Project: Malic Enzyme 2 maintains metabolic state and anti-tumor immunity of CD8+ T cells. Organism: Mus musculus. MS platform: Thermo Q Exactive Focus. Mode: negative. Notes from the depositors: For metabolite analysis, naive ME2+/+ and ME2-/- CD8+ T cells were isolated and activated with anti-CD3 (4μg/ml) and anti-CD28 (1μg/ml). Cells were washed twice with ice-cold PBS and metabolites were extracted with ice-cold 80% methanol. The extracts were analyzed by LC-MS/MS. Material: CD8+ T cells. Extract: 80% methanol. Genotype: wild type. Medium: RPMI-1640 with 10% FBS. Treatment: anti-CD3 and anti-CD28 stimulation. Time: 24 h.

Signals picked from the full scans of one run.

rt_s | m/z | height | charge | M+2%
146 | 84.951 | 2.7e5 | - | -
146 | 335.296 | 2.6e5 | - | -
146 | 407.248 | 1.7e5 | - | -
146 | 445.370 | 1.7e5 | - | -
146 | 167.932 | 1.4e5 | - | -
147 | 76.970 | 1.7e6 | - | -
147 | 309.280 | 1.2e6 | 1 | -
147 | 82.954 | 8.3e5 | - | -
147 | 162.983 | 3.8e5 | - | -
147 | 99.926 | 2.6e5 | - | -
147 | 482.176 | 2.0e5 | - | -
147 | 215.005 | 1.8e5 | - | -
147 | 339.234 | 1.8e5 | - | -
147 | 297.280 | 1.7e5 | - | -
147 | 280.135 | 1.5e5 | - | -
148 | 307.265 | 1.5e6 | 1 | -
148 | 379.253 | 4.0e5 | - | -
148 | 347.260 | 3.7e5 | - | -
148 | 179.038 | 3.0e5 | - | -
148 | 295.265 | 2.9e5 | - | -
148 | 274.125 | 2.5e5 | - | -
148 | 655.423 | 1.8e5 | - | -
148 | 180.927 | 1.7e5 | - | -
148 | 183.012 | 1.5e5 | - | -
148 | 207.946 | 1.5e5 | - | -
149 | 365.268 | 1.2e6 | 1 | -
149 | 393.251 | 6.6e5 | - | -
149 | 323.257 | 5.8e5 | - | -
149 | 371.067 | 3.2e5 | - | -
149 | 70.816 | 3.1e5 | - | -
149 | 368.243 | 2.5e5 | - | -
149 | 301.218 | 2.3e5 | - | -
149 | 171.012 | 2.1e5 | - | -
149 | 443.248 | 2.0e5 | - | -
149 | 291.197 | 1.9e5 | - | -
149 | 367.247 | 1.8e5 | - | -
149 | 146.961 | 1.7e5 | - | -
149 | 183.005 | 1.7e5 | - | -
149 | 489.279 | 1.7e5 | - | -
149 | 235.841 | 1.5e5 | - | -
150 | 269.249 | 2.3e6 | 1 | -
150 | 273.128 | 1.6e6 | 2 | -
150 | 396.349 | 1.3e6 | 1 | -
150 | 233.155 | 1.1e6 | 1 | -
150 | 336.328 | 1.1e6 | 1 | -
150 | 270.208 | 8.6e5 | 1 | -
150 | 343.171 | 8.6e5 | 1 | -
150 | 483.276 | 6.0e5 | 1 | -
150 | 767.548 | 5.4e5 | 1 | -
150 | 187.007 | 4.2e5 | - | -
150 | 543.243 | 3.0e5 | - | -
150 | 165.041 | 2.3e5 | - | -
150 | 519.407 | 2.3e5 | - | -
150 | 233.191 | 2.2e5 | - | -
150 | 153.992 | 1.9e5 | - | -
150 | 247.171 | 1.7e5 | - | -
150 | 363.252 | 1.5e5 | - | -
150 | 169.087 | 1.5e5 | - | -
150 | 597.339 | 1.3e5 | - | -
151 | 297.048 | 1.2e6 | - | -
151 | 335.187 | 1.2e6 | 1 | -
151 | 194.082 | 7.0e5 | - | -
151 | 373.046 | 6.7e5 | - | -
151 | 313.079 | 6.4e5 | - | -
151 | 91.022 | 6.2e5 | - | -
151 | 221.155 | 6.2e5 | - | -
151 | 265.152 | 6.1e5 | - | -
151 | 277.218 | 5.9e5 | - | -
151 | 267.233 | 5.7e5 | 1 | -
151 | 519.253 | 5.1e5 | - | -
151 | 529.282 | 4.9e5 | 1 | -
151 | 225.150 | 4.1e5 | - | -
151 | 172.992 | 3.9e5 | - | -
151 | 249.150 | 3.5e5 | - | -
151 | 390.241 | 2.9e5 | - | -
151 | 298.047 | 2.8e5 | - | -
151 | 180.034 | 2.3e5 | - | -
151 | 127.077 | 2.3e5 | - | -
151 | 129.092 | 2.3e5 | - | -
151 | 373.203 | 2.3e5 | - | -
151 | 139.077 | 1.7e5 | - | -
151 | 225.008 | 1.6e5 | - | -
151 | 325.179 | 1.6e5 | - | -
151 | 237.839 | 1.5e5 | - | -
151 | 585.291 | 1.5e5 | - | -
151 | 96.009 | 1.3e5 | - | -
152 | 337.236 | 2.0e6 | 1 | -
152 | 739.516 | 1.4e6 | 1 | -
152 | 295.226 | 7.1e5 | - | -
152 | 351.221 | 6.6e5 | - | -
152 | 250.055 | 4.7e5 | - | -
152 | 303.103 | 4.3e5 | - | -
152 | 187.098 | 4.1e5 | - | -
152 | 339.216 | 2.4e5 | - | -
152 | 340.211 | 2.3e5 | - | -
152 | 197.097 | 1.8e5 | - | -
152 | 194.856 | 1.8e5 | - | -
152 | 375.242 | 1.4e5 | - | -
153 | 434.267 | 1.9e6 | 1 | -
153 | 106.041 | 1.1e6 | - | -
153 | 393.114 | 6.1e5 | - | -
153 | 301.166 | 4.7e5 | - | -
153 | 596.335 | 4.6e5 | - | -
153 | 167.144 | 3.2e5 | - | -
153 | 382.131 | 2.9e5 | - | -
153 | 350.307 | 2.8e5 | - | -
153 | 443.198 | 2.6e5 | - | -
153 | 282.208 | 2.2e5 | - | -
153 | 424.178 | 1.9e5 | - | -
153 | 239.202 | 1.5e5 | - | -
153 | 307.078 | 1.5e5 | - | -
153 | 554.338 | 1.4e5 | - | -
153 | 299.260 | 1.4e5 | - | -
153 | 203.989 | 1.3e5 | - | -
154 | 350.126 | 1.2e6 | 1 | -
154 | 417.323 | 7.4e5 | - | -
154 | 437.241 | 6.6e5 | - | -
154 | 177.017 | 6.2e5 | - | -
154 | 396.147 | 4.9e5 | - | -
154 | 486.877 | 3.8e5 | - | -
154 | 418.326 | 3.6e5 | - | -
154 | 415.307 | 3.2e5 | - | -
154 | 435.104 | 2.9e5 | - | -
154 | 410.163 | 2.6e5 | - | -
154 | 520.082 | 2.1e5 | - | -
154 | 437.292 | 2.0e5 | - | -
154 | 154.064 | 1.9e5 | - | -
154 | 366.100 | 1.8e5 | - | -
154 | 110.976 | 1.7e5 | - | -
154 | 319.078 | 1.6e5 | - | -
155 | 389.292 | 1.0e6 | 1 | -
155 | 231.944 | 8.7e5 | - | -
155 | 289.087 | 6.9e5 | 1 | -
155 | 401.899 | 5.6e5 | - | -
155 | 316.922 | 4.2e5 | - | -
155 | 317.829 | 4.1e5 | - | -
155 | 209.949 | 3.7e5 | - | -
155 | 417.873 | 2.5e5 | - | -
155 | 221.875 | 2.4e5 | - | -
155 | 161.914 | 1.8e5 | - | -
155 | 499.365 | 1.8e5 | - | -
155 | 162.940 | 1.8e5 | - | -
155 | 481.125 | 1.6e5 | - | -
155 | 571.855 | 1.5e5 | - | -
155 | 287.143 | 1.5e5 | - | -
155 | 412.344 | 1.4e5 | - | -
156 | 91.030 | 8.4e5 | - | -
156 | 283.269 | 5.2e5 | - | -
156 | 299.027 | 3.6e5 | - | -
156 | 118.993 | 3.5e5 | - | -
156 | 155.027 | 2.8e5 | - | -
156 | 513.135 | 2.6e5 | - | -
156 | 502.851 | 2.3e5 | - | -
156 | 121.041 | 1.9e5 | - | -
156 | 256.566 | 1.7e5 | - | -
156 | 482.296 | 9.7e5 | 1 | -
156 | 297.244 | 6.5e5 | - | -
156 | 281.060 | 3.9e5 | - | -
156 | 256.064 | 2.9e5 | - | -
156 | 225.186 | 2.7e5 | - | -
156 | 377.224 | 2.3e5 | - | -
156 | 241.941 | 1.9e5 | - | -
156 | 291.990 | 1.6e5 | - | -
156 | 559.293 | 1.4e5 | - | -
156 | 277.181 | 1.4e5 | - | -
157 | 279.124 | 6.5e5 | - | -
157 | 126.996 | 3.5e5 | - | -
157 | 413.198 | 3.0e5 | - | -
157 | 459.203 | 2.4e5 | - | -
157 | 669.438 | 2.4e5 | - | -
157 | 158.960 | 1.8e5 | - | -
157 | 133.066 | 1.7e5 | - | -
157 | 145.051 | 1.5e5 | - | -
157 | 318.980 | 1.4e5 | - | -
157 | 227.108 | 1.3e5 | - | -
158 | 156.964 | 1.2e6 | - | -
158 | 138.020 | 5.9e5 | - | -
158 | 213.186 | 5.6e5 | - | -
158 | 429.081 | 2.7e5 | - | -
158 | 277.018 | 2.0e5 | - | -
158 | 505.391 | 1.9e5 | - | -
159 | 197.061 | 1.4e6 | 1 | -
159 | 175.116 | 6.9e5 | - | -
159 | 235.137 | 2.7e5 | - | -
159 | 259.112 | 1.8e5 | - | -
159 | 293.213 | 1.5e5 | - | -
160 | 283.275 | 2.2e5 | - | -
160 | 225.056 | 1.4e5 | - | -
161 | 293.176 | 4.4e5 | - | -
161 | 186.114 | 3.6e5 | - | -
161 | 221.155 | 3.5e5 | - | -
161 | 236.106 | 2.9e5 | - | -
161 | 151.040 | 2.5e5 | - | -
161 | 82.030 | 2.3e5 | - | -
161 | 93.035 | 1.6e5 | - | -
162 | 106.041 | 1.7e6 | - | -
162 | 83.025 | 1.4e6 | - | -
162 | 362.173 | 7.4e5 | - | -
162 | 226.182 | 4.7e5 | - | -
162 | 312.255 | 1.7e5 | - | -
